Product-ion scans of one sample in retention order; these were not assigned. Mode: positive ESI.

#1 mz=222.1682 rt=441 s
peakList = [(122.0798, 100), (121.0697, 75), (107.0574, 40), (103.0500, 30), (130.0624, 20), (133.0736, 20), (96.0667, 15), (106.0634, 14), (132.0572, 12), (134.0536, 12), (163.1070, 11), (139.0815, 11), (97.0564, 9), (91.0518, 9), (123.0899, 7), (149.0995, 7), (94.0562, 7), (135.0834, 7), (105.0444, 6), (109.0611, 6), (128.0499, 6), (118.0617, 6), (129.0732, 6), (95.0042, 5), (100.0787, 5), (159.0883, 5), (164.1184, 5), (147.0873, 5)]

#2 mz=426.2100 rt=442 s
peakList = [(426.2047, 100), (283.1183, 18), (408.1916, 17), (122.0740, 16), (424.1763, 14), (262.1371, 10), (409.1792, 9), (261.1235, 8), (267.1539, 8), (295.0922, 8), (285.1269, 7), (130.0671, 6), (407.1301, 6), (269.0970, 6), (123.0691, 6), (278.0843, 6), (410.1725, 5), (293.1124, 5), (312.1222, 5), (128.0681, 5), (300.1150, 5), (406.1525, 5), (381.1617, 4), (411.1506, 4), (278.1983, 4), (264.0940, 4), (259.0928, 4), (384.1215, 4)]

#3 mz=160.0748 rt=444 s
peakList = [(130.0610, 100), (97.0051, 48), (103.0517, 48), (135.9434, 20), (95.0862, 19), (106.0618, 18), (115.0561, 18), (116.1017, 18), (102.0509, 18), (140.0527, 15), (147.1093, 14), (131.0723, 11), (98.0172, 10), (107.0757, 10), (114.9907, 9), (113.0355, 8), (133.9164, 6), (117.0486, 5), (117.1248, 4), (106.1369, 3)]

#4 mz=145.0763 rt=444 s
peakList = [(91.0497, 100), (113.0273, 89), (112.0214, 66), (126.0329, 49), (99.0268, 38), (117.9687, 13)]

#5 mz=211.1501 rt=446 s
peakList = [(114.0896, 100), (98.0551, 51), (138.1273, 39), (211.1482, 31), (154.0750, 20), (110.0652, 15), (115.0584, 15), (97.0561, 14), (183.1512, 14), (109.0746, 13), (153.0660, 13), (155.1552, 11), (108.0759, 11), (137.0794, 8), (125.0718, 8), (112.0281, 7), (99.0609, 7), (127.0901, 6), (86.0864, 6), (130.0629, 6), (140.0546, 5), (166.1226, 4), (128.0482, 4), (156.0771, 4), (96.0740, 3), (139.1329, 3), (98.9797, 3), (155.0705, 3)]

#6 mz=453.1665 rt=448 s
peakList = [(130.0613, 100), (436.1881, 81), (265.1140, 74), (451.1902, 64), (306.1230, 62), (122.0734, 53), (114.0890, 51), (324.1436, 50), (123.0715, 44), (152.0558, 43), (418.1725, 29), (102.0453, 28), (304.1205, 27), (437.1827, 26), (336.1166, 25), (138.1246, 25), (300.1351, 24), (435.1617, 24), (154.0874, 21), (297.1560, 21), (211.1491, 20), (266.1227, 20), (103.0532, 17), (97.0624, 17), (307.1458, 16), (434.1971, 16), (308.1199, 15), (392.1495, 15)]

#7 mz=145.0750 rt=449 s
peakList = [(113.0309, 100), (112.0194, 39), (126.0385, 23), (115.0267, 22), (117.8797, 12)]

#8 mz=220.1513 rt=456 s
peakList = [(135.0910, 100), (107.0577, 42), (136.0950, 11), (133.0690, 10), (120.0659, 8), (98.0577, 7), (108.0654, 5), (95.0538, 4), (94.0565, 4), (118.0609, 3), (130.0577, 3), (115.0514, 3), (105.0549, 3), (103.0524, 3), (134.0766, 3), (104.0504, 3), (119.0627, 3), (132.0718, 2), (96.0727, 2), (141.0769, 2), (155.0668, 2), (117.0507, 2), (128.0519, 2), (123.0831, 2), (159.1160, 1), (126.0549, 1), (80.0511, 1), (147.1098, 1)]

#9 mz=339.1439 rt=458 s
peakList = [(339.1463, 100), (122.0704, 11), (123.0736, 7), (337.1564, 4), (121.0641, 3), (322.1223, 3), (130.0584, 2), (321.1097, 2), (124.0840, 2), (103.0517, 2), (107.0595, 2), (129.0584, 2), (320.1368, 1), (275.0653, 1), (133.0507, 1), (96.0485, 1), (323.1291, 1), (165.1162, 1), (118.0616, 1), (105.0374, 1), (115.0859, 1), (279.1029, 1), (117.0541, 1), (157.0699, 1), (131.0645, 1), (91.0486, 1), (276.1085, 1), (274.0913, 1)]

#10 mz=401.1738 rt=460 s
peakList = [(401.1681, 100), (399.2019, 12), (383.1552, 8), (386.1561, 5), (121.0660, 5), (130.0648, 5), (384.1192, 4), (341.1621, 4), (324.0688, 4), (271.1032, 3), (293.1295, 3), (98.0676, 3), (103.0603, 3), (282.1191, 3), (150.0482, 3), (366.2107, 3), (382.2014, 3), (366.1248, 3), (275.0912, 3), (288.1495, 2), (261.1152, 2), (336.1196, 2), (357.1370, 2), (296.0969, 2), (95.0841, 2), (284.1246, 2), (265.0752, 2), (338.1572, 2)]

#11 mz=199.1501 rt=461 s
peakList = [(126.1272, 100), (115.0505, 47), (100.0743, 39), (127.1287, 17), (117.0642, 17), (140.0529, 16), (105.0335, 15), (120.0537, 13), (95.0109, 13), (91.0500, 12), (130.0639, 10), (197.1151, 9), (89.0292, 9), (113.0342, 8), (145.0784, 8), (127.0416, 8), (107.0469, 7), (108.0593, 7), (112.0650, 7), (109.0792, 7), (96.0270, 6), (106.0669, 6), (167.0612, 6), (125.9874, 6), (124.0542, 5), (154.1311, 5), (107.9472, 5), (122.0504, 5)]

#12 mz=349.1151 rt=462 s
peakList = [(123.0770, 100), (349.1167, 94), (124.0784, 7), (108.0540, 3), (122.0708, 3), (289.0659, 3), (331.1506, 2), (130.0668, 2), (347.1470, 2), (313.1509, 1), (106.9984, 1), (330.1857, 1), (334.1137, 1), (290.0639, 1)]

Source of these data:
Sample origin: Bacteria (unidentified marine isolate)
MS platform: micrOTOF-Q II
Preparation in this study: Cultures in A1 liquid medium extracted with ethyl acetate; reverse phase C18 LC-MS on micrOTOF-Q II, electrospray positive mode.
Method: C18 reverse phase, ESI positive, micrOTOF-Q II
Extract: ethyl acetate
Insecticidal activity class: C
Medium: A1 liquid medium
Material: bacterial culture extract
Dataset: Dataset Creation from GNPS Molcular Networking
